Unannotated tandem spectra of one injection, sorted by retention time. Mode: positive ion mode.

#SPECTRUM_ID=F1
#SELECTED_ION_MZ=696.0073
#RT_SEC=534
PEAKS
99.081:15
115.112:41
117.091:31
123.080:13
173.153:100
174.158:14
175.136:30
183.105:14
193.086:14
231.196:39
233.174:24
281.139:14
311.221:22
311.296:15
369.261:16
371.241:20
407.306:16
429.278:21
446.315:18
485.347:15
487.321:19
505.340:13
525.347:16
543.383:13
629.427:17
659.480:14
677.491:19
679.465:25

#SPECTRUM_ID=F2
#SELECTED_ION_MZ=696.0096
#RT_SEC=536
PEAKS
115.112:35
117.092:47
173.153:100
174.157:13
175.132:23
185.135:10
214.155:11
231.196:29
233.175:25
253.219:11
289.236:13
311.218:14
331.211:12
347.279:8
369.261:13
371.243:20
372.250:9
387.272:17
427.303:11
429.283:16
445.315:12
447.296:9
485.348:8
487.323:12
543.396:8
601.429:11
679.454:10

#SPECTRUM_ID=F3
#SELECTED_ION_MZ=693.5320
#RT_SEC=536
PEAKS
115.080:8
115.113:40
117.091:48
173.154:100
174.156:8
175.133:29
231.194:44
232.199:11
233.173:21
289.239:10
291.216:7
311.219:8
313.196:8
369.262:12
371.240:18
387.270:15
423.337:7
427.305:10
429.282:11
445.310:7
447.296:7
485.343:8
487.326:11
503.356:11
545.374:9
621.421:7
679.461:10
691.519:9

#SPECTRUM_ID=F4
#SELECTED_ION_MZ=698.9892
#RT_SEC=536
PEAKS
115.112:5
117.089:2
173.154:12
174.155:2
214.158:1
231.195:5
232.197:2
233.172:2
255.157:1
311.219:2
369.262:2
371.240:3
372.244:1
388.276:1
417.227:1
427.305:1
429.279:4
430.287:2
445.314:2
447.291:1
487.328:2
505.330:2
543.386:2
679.458:2
697.488:1
698.989:100

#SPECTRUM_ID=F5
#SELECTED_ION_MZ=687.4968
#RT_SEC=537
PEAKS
115.111:31
117.092:31
173.152:100
174.158:13
175.133:13
231.196:33
233.174:31
249.108:8
255.138:9
311.217:11
361.239:10
369.260:17
370.272:10
371.237:14
387.275:8
402.237:10
403.241:20
427.310:10
429.278:27
431.277:10
445.314:10
485.344:10
485.408:9
543.390:16
545.369:13
603.432:8
685.440:26
685.521:27

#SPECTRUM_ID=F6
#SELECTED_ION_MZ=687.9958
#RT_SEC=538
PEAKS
115.076:8
115.112:39
117.091:33
173.154:100
174.155:13
175.132:13
231.194:16
233.174:16
289.234:9
291.221:8
311.219:18
313.198:11
347.276:8
369.263:20
371.238:12
372.248:7
387.269:8
388.279:8
403.244:8
427.307:7
429.277:14
445.312:7
487.324:8
543.382:8
601.432:8
619.443:7
685.441:13
685.520:36

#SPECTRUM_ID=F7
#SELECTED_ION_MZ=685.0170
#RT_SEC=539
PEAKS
99.082:8
115.076:11
115.112:32
116.114:8
117.091:41
157.119:10
173.153:100
174.158:10
175.134:29
215.160:8
231.193:19
233.172:21
255.158:15
311.219:19
369.256:10
370.269:9
371.244:16
387.269:9
401.229:33
402.233:11
403.245:8
429.280:31
430.284:12
445.310:8
487.321:8
503.351:9
543.391:11
683.431:8

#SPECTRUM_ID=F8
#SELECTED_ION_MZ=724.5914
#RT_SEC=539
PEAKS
133.088:4
163.153:3
175.135:3
215.201:3
227.134:3
227.200:29
228.201:7
231.113:3
241.214:9
242.221:4
255.231:100
256.162:3
256.233:13
257.237:3
284.263:4
329.135:3
377.205:4
377.232:4
381.196:3
471.311:4
698.487:4
698.998:5
699.479:3
720.985:4
721.518:7
721.583:5
722.541:3
724.590:6

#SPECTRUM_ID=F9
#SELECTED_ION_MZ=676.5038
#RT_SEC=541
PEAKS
89.060:10
117.075:9
141.088:9
175.143:9
223.132:11
227.200:36
239.150:14
241.213:16
251.081:9
255.232:100
297.298:9
313.187:10
353.165:10
361.197:13
364.217:12
391.210:15
391.251:20
399.284:10
403.237:12
467.317:10
467.803:10
476.407:21
505.330:10
559.399:12
670.958:10
673.442:11
673.502:11
674.493:10

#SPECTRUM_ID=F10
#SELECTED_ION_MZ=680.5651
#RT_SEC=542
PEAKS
127.046:5
171.139:8
181.126:5
189.116:5
199.172:5
223.130:5
227.200:39
228.203:10
241.218:12
255.231:100
256.234:24
257.240:5
399.227:5
401.251:7
434.940:5
447.288:5
467.805:5
495.266:12
496.276:8
551.324:8
554.852:5
583.891:8
607.402:6
615.498:5
616.499:5
643.437:6
663.449:5
677.486:7

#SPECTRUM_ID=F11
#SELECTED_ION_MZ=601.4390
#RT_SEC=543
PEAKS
99.085:5
109.104:7
111.075:5
111.115:5
121.062:5
163.178:5
195.111:5
199.151:5
253.214:9
265.177:5
281.249:7
307.194:6
315.155:13
317.172:100
318.176:21
345.174:6
345.206:11
346.194:5
352.185:5
411.362:95
412.365:29
413.368:7
414.367:7
599.424:7
599.485:6
599.506:6
599.522:7
601.441:47

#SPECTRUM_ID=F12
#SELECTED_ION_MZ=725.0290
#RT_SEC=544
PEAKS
87.042:14
97.103:14
115.111:37
117.090:24
139.074:18
159.141:16
173.154:100
174.155:29
175.135:24
191.164:15
231.197:58
233.175:42
283.263:13
289.235:18
311.220:34
331.093:13
371.244:20
429.283:28
430.286:16
445.316:16
469.283:13
503.348:16
543.377:20
643.434:17
685.433:17
721.502:18
721.541:14
723.512:21

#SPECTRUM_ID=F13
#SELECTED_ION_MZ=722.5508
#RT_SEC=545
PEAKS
115.112:48
117.091:68
165.089:12
173.153:100
175.109:11
175.133:23
205.105:10
231.193:52
233.175:37
251.181:10
283.262:20
284.266:23
311.221:12
347.278:13
369.263:12
371.242:10
393.232:11
411.366:15
427.304:12
429.286:12
445.312:13
451.204:10
485.340:11
496.385:13
564.383:10
601.432:10
719.502:16
720.506:11

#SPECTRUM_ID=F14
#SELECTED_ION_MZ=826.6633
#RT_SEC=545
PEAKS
89.058:3
117.091:3
177.111:4
221.136:2
227.201:3
241.214:2
255.232:100
256.234:16
257.233:2
269.248:11
270.250:3
273.241:2
314.288:2
826.666:10

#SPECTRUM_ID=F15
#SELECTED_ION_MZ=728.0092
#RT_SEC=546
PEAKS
115.075:2
115.111:5
117.090:1
173.153:12
174.156:1
185.135:3
214.155:2
231.196:5
232.197:1
243.177:1
255.154:1
289.236:2
311.220:2
313.200:2
369.266:4
371.240:2
372.245:1
387.274:1
427.304:2
429.281:2
430.279:1
445.312:2
485.342:2
487.322:3
503.357:1
543.384:1
561.398:1
728.010:100

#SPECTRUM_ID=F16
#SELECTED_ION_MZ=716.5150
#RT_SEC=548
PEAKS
59.051:7
87.044:8
115.112:44
116.112:7
117.091:42
118.093:7
157.124:7
173.153:100
174.157:12
175.130:15
231.195:30
233.119:7
233.176:34
255.156:8
283.258:9
309.274:9
311.224:7
313.200:8
369.260:12
371.239:10
427.306:11
429.284:17
431.278:7
440.356:7
445.316:15
485.348:8
487.324:18
601.427:11

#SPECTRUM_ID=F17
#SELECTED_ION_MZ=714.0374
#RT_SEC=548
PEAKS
115.077:14
115.112:56
116.113:8
117.091:53
173.154:100
174.157:12
175.133:23
231.194:24
232.196:8
233.173:32
255.155:14
295.896:7
311.221:8
369.259:15
371.234:7
372.251:7
427.298:8
428.308:7
429.283:21
445.313:10
487.324:15
488.332:9
561.393:11
659.464:10
675.467:10
711.538:12
712.462:10
712.530:10

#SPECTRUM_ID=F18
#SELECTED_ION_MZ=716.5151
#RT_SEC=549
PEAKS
115.111:37
117.091:20
159.140:12
173.153:100
174.158:13
175.129:8
231.196:27
233.174:11
234.177:7
289.236:8
309.277:9
311.220:11
313.197:7
369.261:11
371.238:10
387.277:9
427.299:10
429.283:18
445.308:9
486.354:8
487.326:12
543.386:9
545.373:7
659.468:8
661.451:7
675.462:7
677.489:10
714.541:6

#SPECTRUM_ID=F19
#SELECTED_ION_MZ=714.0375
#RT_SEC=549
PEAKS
99.082:9
115.074:6
115.112:24
117.091:26
173.153:100
173.204:8
174.157:13
175.132:21
231.193:20
232.198:6
233.174:17
234.179:9
255.151:9
289.235:7
311.217:8
313.199:12
369.260:7
371.236:22
387.266:8
407.307:6
417.212:7
424.325:8
429.280:20
445.314:9
487.323:8
503.353:6
543.385:9
617.421:6

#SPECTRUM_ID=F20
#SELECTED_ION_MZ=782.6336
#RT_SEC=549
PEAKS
86.097:3
87.046:4
133.087:3
159.111:3
175.132:4
177.107:4
200.173:3
227.199:8
229.218:3
241.216:7
255.231:100
256.237:7
257.238:5
269.247:38
270.248:13
270.286:3
271.249:5
283.264:11
284.265:5
299.260:4
309.283:3
343.283:4
345.201:4
517.398:3
615.488:3
616.511:3
779.601:7
782.635:12

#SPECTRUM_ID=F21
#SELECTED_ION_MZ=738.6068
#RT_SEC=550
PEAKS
133.088:2
141.166:2
227.197:11
241.213:3
242.217:4
255.231:100
256.234:18
265.162:2
269.247:12
270.248:5
299.260:2
387.302:2
735.483:3
735.998:3
736.444:2
738.600:11

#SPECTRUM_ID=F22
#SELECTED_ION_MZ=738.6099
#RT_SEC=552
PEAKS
87.045:2
99.087:2
117.090:3
157.121:3
165.091:3
199.169:4
227.200:13
241.214:5
242.215:3
255.231:100
256.234:26
257.239:5
269.247:34
270.253:3
283.263:11
311.294:2
325.166:4
344.303:2
485.282:3
593.452:3
621.427:3
671.459:3
735.450:3
735.499:5
735.571:2
736.495:5
736.588:5
738.605:16

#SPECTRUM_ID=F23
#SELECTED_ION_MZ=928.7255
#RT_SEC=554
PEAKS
99.082:8
115.078:10
117.091:25
157.117:6
173.154:16
174.154:7
175.134:17
177.113:7
233.172:16
244.169:6
255.230:27
259.225:9
269.246:24
283.263:100
284.266:19
331.245:6
349.258:7
377.232:8
387.450:6
389.253:7
435.288:6
447.293:7
505.321:6
563.383:6
621.414:7
795.545:6
924.588:7
928.731:20

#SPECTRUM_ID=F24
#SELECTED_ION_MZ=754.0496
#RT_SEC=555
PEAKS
115.111:35
117.090:30
173.154:100
174.156:15
175.133:23
185.132:9
214.154:8
227.200:13
231.193:47
232.200:13
233.174:24
243.181:8
289.241:11
291.216:10
311.217:17
369.261:13
371.239:13
372.247:7
387.269:15
388.271:8
427.299:9
429.279:19
445.314:9
485.343:14
487.319:9
601.425:8
737.496:9
751.611:11

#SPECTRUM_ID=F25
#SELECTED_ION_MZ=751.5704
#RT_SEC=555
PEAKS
87.044:6
115.111:32
116.117:8
117.091:35
173.153:100
174.155:9
175.133:16
227.197:12
231.195:44
233.173:18
234.178:6
255.157:7
289.234:13
291.216:11
292.228:6
311.221:8
369.258:7
371.237:11
372.242:7
387.269:9
389.254:7
407.298:6
429.282:16
445.312:12
485.341:9
487.326:7
501.337:6
563.374:8

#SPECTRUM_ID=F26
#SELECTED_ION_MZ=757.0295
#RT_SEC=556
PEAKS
115.111:6
117.091:3
173.153:15
174.157:3
185.134:3
214.154:2
227.131:2
231.194:6
232.199:2
233.176:2
272.195:2
289.236:2
311.217:2
369.258:3
371.239:4
427.304:3
428.301:2
429.285:4
445.311:3
485.341:3
487.321:3
543.387:2
717.511:2
737.501:2
739.504:2
757.028:100

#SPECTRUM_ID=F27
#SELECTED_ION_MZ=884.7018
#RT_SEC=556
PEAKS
89.059:4
95.086:2
109.099:3
117.090:3
133.085:7
155.180:4
171.174:6
177.111:3
215.199:6
227.198:5
241.045:3
251.239:2
255.231:48
256.233:8
269.247:35
270.251:6
283.262:100
284.267:17
293.189:2
308.150:5
387.309:3
757.010:2
880.608:4
880.943:4
881.274:5
881.598:3
882.686:3
884.699:18

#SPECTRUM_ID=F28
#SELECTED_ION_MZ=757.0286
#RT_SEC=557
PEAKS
115.111:6
117.091:4
173.153:19
174.157:2
185.132:3
214.154:2
231.194:5
232.201:2
233.176:2
289.234:2
311.219:2
313.201:1
347.280:1
369.261:2
371.242:3
372.241:1
387.270:2
427.301:2
429.281:4
430.291:1
485.344:2
487.321:2
543.385:2
601.426:2
603.407:1
621.424:2
679.455:1
757.029:100

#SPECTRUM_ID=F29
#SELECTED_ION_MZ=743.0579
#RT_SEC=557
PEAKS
115.112:38
117.092:42
173.154:100
174.155:15
175.132:28
231.197:15
233.174:34
234.180:12
242.857:8
255.149:9
309.278:23
311.222:9
369.264:12
371.244:19
388.266:11
401.223:25
409.269:8
427.317:10
429.275:32
445.307:11
485.341:10
486.285:12
501.349:8
545.369:11
617.450:9
659.467:9
741.407:9
741.534:17

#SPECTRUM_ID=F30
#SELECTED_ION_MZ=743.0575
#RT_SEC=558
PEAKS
97.063:11
101.094:9
115.074:13
115.111:46
117.091:40
118.093:7
159.133:10
173.153:100
174.156:12
175.132:31
215.153:8
231.196:16
233.174:32
291.221:10
297.168:9
309.280:11
313.198:8
369.259:13
371.242:21
385.258:13
425.224:8
487.322:9
543.384:9
544.391:8
620.488:8
659.467:10
683.597:8
741.549:11

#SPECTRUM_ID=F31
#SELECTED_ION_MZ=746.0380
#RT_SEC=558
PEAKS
115.096:9
115.112:24
117.091:32
173.153:100
174.156:18
175.133:17
200.136:10
231.176:12
231.197:17
233.174:15
255.154:15
290.240:10
309.278:39
310.282:14
311.217:9
312.217:9
313.204:11
349.254:10
387.261:13
427.301:11
429.279:30
445.312:10
446.312:9
482.371:12
485.344:12
503.350:11
743.536:11
744.166:13

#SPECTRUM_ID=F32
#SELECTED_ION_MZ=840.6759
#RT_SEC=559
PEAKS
109.105:3
171.171:3
177.110:7
199.205:3
203.131:3
227.202:3
255.230:69
256.236:18
257.239:3
269.247:37
270.252:5
283.262:100
284.267:23
285.262:6
299.257:4
314.280:3
327.290:7
489.373:3
510.833:3
557.337:3
756.526:11
757.029:5
757.529:9
758.025:5
836.076:4
836.590:3
837.587:4
840.671:18

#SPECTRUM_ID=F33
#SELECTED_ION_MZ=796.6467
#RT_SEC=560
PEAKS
89.059:3
100.112:2
159.143:2
173.161:2
177.112:7
185.187:2
215.209:2
221.138:4
227.125:3
227.197:3
255.231:100
256.200:2
256.236:17
257.238:4
269.247:48
270.250:11
272.251:3
283.262:43
284.267:12
285.270:2
299.258:3
313.135:2
388.286:2
625.448:2
757.036:4
793.642:3
794.635:2
796.648:18

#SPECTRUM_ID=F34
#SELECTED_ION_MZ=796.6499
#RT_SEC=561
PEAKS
113.133:2
131.070:2
133.083:9
171.174:3
205.148:2
215.199:3
222.148:2
227.200:5
255.232:76
256.234:12
269.247:35
270.251:13
271.260:4
283.262:100
284.266:20
285.256:3
327.291:3
329.153:3
485.286:2
793.590:4
793.647:4
794.643:2
796.650:16

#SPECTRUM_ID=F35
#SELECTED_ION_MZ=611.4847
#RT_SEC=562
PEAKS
97.067:2
107.968:3
109.095:2
128.065:3
154.092:3
203.128:3
235.166:3
255.232:8
256.237:4
269.243:2
275.160:3
281.249:4
283.264:10
284.264:3
289.135:3
309.279:6
310.316:3
311.296:4
336.291:3
357.200:3
383.283:4
447.300:3
457.368:3
608.026:3
608.561:4
609.343:3
609.467:9
611.484:100

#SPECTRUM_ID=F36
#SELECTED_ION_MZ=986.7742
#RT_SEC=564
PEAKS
117.093:10
141.165:5
164.985:5
185.193:5
212.100:5
219.130:5
221.138:5
228.204:5
229.215:9
233.026:11
234.166:6
255.231:9
261.172:6
269.248:20
283.263:100
284.266:16
297.278:5
331.188:5
397.222:5
485.233:5
509.229:5
574.278:5
648.433:5
746.550:5
899.975:6
980.544:5
983.681:8
986.775:31

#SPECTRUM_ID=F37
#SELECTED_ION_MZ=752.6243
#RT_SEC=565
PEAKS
74.958:3
115.113:6
149.100:3
173.153:16
175.134:4
177.112:4
227.200:3
231.198:3
234.120:3
255.192:3
255.231:46
256.236:6
267.244:3
269.248:31
270.247:7
283.262:100
284.266:27
289.105:3
311.219:4
349.254:3
371.240:4
427.305:4
498.349:3
713.487:3
717.507:3
738.513:3
749.573:5
752.621:14

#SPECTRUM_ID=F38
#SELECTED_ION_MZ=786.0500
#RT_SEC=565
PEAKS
115.111:10
117.090:4
173.154:14
174.156:4
185.132:3
203.127:2
214.154:2
231.194:8
243.173:3
255.158:4
289.240:3
311.220:4
311.296:3
347.279:3
369.261:3
371.244:3
387.269:3
427.299:6
429.285:7
485.345:3
543.382:5
769.664:3
783.225:2
783.550:4
783.599:4
784.547:3
786.051:100

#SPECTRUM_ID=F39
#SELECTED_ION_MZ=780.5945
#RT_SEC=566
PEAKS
101.095:8
115.111:37
117.090:14
159.138:6
173.154:100
174.158:12
175.131:12
185.135:4
231.195:37
232.194:5
233.175:26
255.157:7
272.200:5
281.247:11
291.221:6
307.247:6
309.276:7
311.217:10
369.259:9
371.238:13
387.275:6
424.322:5
427.302:7
429.282:7
445.307:5
485.347:9
487.324:9
737.505:8

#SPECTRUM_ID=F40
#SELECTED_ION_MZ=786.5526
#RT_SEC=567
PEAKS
115.111:5
117.090:8
173.153:23
174.157:6
185.132:4
214.152:3
231.195:6
233.174:4
255.158:3
289.233:4
311.219:5
313.203:4
369.261:3
371.243:6
387.270:5
427.305:3
428.308:5
429.281:5
445.311:6
487.326:7
488.327:4
503.353:4
545.369:4
602.417:3
659.473:5
783.588:8
784.595:5
786.553:100

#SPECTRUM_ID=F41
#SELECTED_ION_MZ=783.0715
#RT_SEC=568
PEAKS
115.112:37
116.117:6
117.091:32
173.154:100
174.157:12
175.133:15
185.134:9
214.156:14
231.195:30
232.199:6
233.174:29
243.175:5
255.157:6
289.237:8
307.245:5
311.217:5
369.265:9
371.240:11
387.271:9
427.303:12
429.282:16
430.287:6
445.313:6
485.347:7
487.324:10
545.366:5
601.424:5
737.503:7

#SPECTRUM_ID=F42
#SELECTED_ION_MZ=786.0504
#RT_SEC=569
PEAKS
115.112:6
117.091:3
173.153:16
174.156:3
185.133:3
214.154:3
231.194:6
232.198:2
233.176:1
255.156:2
289.237:3
311.219:2
347.277:1
369.263:2
371.240:2
388.277:2
427.304:1
429.282:3
430.288:1
445.312:1
487.325:2
543.387:1
561.396:1
601.427:1
617.413:1
737.503:2
783.581:2
786.051:100

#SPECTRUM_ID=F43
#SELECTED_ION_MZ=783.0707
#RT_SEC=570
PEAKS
115.111:36
117.090:23
159.137:5
173.153:100
174.156:10
175.133:20
185.133:8
214.155:8
231.195:29
232.200:7
233.174:19
249.206:7
255.154:7
289.238:13
311.219:8
313.199:6
347.279:11
349.252:6
369.261:12
371.239:10
372.242:5
387.271:6
427.304:7
429.281:13
445.310:5
487.325:8
545.370:6
601.431:6

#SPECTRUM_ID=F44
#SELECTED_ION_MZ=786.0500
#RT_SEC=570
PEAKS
115.112:4
117.090:3
173.153:17
174.158:2
185.134:3
214.156:3
231.196:4
233.174:3
243.174:2
255.156:1
289.237:2
311.218:3
369.260:4
371.241:3
387.269:2
427.302:2
429.283:4
445.312:3
485.344:1
487.325:2
488.324:2
501.341:1
503.356:1
561.394:1
601.427:2
783.571:2
786.050:100

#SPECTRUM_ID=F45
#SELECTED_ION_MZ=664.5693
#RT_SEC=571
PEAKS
117.090:8
157.105:5
175.133:15
227.198:4
233.172:8
255.232:67
256.235:4
269.213:4
269.247:46
270.248:5
283.262:100
284.266:32
292.223:8
297.278:5
309.280:24
310.280:6
311.291:7
312.299:4
372.242:5
389.247:5
429.293:6
447.290:9
448.295:5
487.327:4
554.366:8
661.494:7
662.609:9
664.561:12

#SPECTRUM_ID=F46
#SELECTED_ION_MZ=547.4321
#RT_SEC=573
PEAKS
101.069:3
123.087:3
124.080:3
181.084:2
193.014:4
197.082:4
225.083:3
253.152:3
261.148:3
263.161:100
264.166:18
269.138:3
294.284:3
298.342:3
305.135:3
331.937:3
429.281:3
487.208:3
545.391:2
545.488:3
547.433:16

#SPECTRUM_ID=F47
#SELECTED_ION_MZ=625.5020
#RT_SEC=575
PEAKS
101.071:3
105.068:2
123.076:2
175.136:2
192.185:2
239.983:3
255.232:4
256.235:3
283.263:3
285.267:2
293.177:2
296.276:2
305.973:2
310.282:3
312.307:2
323.130:3
325.055:3
325.147:2
341.177:2
343.226:3
373.279:3
471.379:2
514.394:2
622.041:4
623.034:4
623.449:3
623.603:3
625.501:100

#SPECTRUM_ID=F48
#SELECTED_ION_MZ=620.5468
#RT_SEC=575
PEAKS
77.083:6
109.111:5
121.100:8
161.018:5
168.043:5
183.104:6
211.095:5
227.201:20
247.939:5
255.231:97
256.235:20
269.248:80
270.251:20
279.160:6
281.292:6
283.262:100
284.268:28
285.099:5
305.173:5
307.142:6
313.165:5
319.185:6
337.168:5
376.247:5
477.984:13
540.014:21
541.016:7
558.008:6

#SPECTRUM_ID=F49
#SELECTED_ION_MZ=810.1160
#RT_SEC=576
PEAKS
115.076:13
115.112:43
117.091:25
157.120:9
173.152:100
174.157:8
175.131:13
214.155:9
231.194:38
232.199:12
233.173:25
283.264:23
284.266:8
289.239:17
291.217:11
347.275:10
369.261:9
371.244:15
387.268:11
424.316:8
429.282:19
430.284:10
487.322:9
543.385:18
561.387:8
598.459:8
795.560:7
807.566:8

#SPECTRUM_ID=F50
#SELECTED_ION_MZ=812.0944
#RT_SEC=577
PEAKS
115.111:35
117.090:32
159.140:13
173.154:100
174.157:13
175.132:18
185.136:7
214.154:16
231.195:44
232.200:7
233.175:21
249.209:7
272.197:10
289.240:11
291.218:8
311.219:10
313.199:7
347.280:8
369.263:12
371.244:24
427.302:12
429.284:8
445.308:9
485.345:9
487.328:8
737.513:8
795.539:10
812.100:10

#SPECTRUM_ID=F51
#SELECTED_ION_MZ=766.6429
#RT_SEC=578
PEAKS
89.059:3
101.071:3
117.092:3
133.085:2
141.166:2
184.925:2
191.110:2
199.169:3
213.216:3
227.204:3
228.198:3
229.216:2
247.010:3
255.233:10
256.235:4
269.248:17
270.251:4
281.248:2
283.263:100
284.266:25
285.272:4
297.277:2
347.180:2
445.297:3
763.524:3
764.198:5
764.544:5
766.639:11

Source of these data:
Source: Homo sapiens
Instrument: maXis
Study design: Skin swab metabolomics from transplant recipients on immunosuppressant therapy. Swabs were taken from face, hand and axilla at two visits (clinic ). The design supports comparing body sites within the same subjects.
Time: clinic visit
Treatment: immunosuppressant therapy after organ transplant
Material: hand skin swab
Extract: methanol 100%
Side: Left
Method: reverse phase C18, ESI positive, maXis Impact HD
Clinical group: transplant recipients, chronic illness
Project: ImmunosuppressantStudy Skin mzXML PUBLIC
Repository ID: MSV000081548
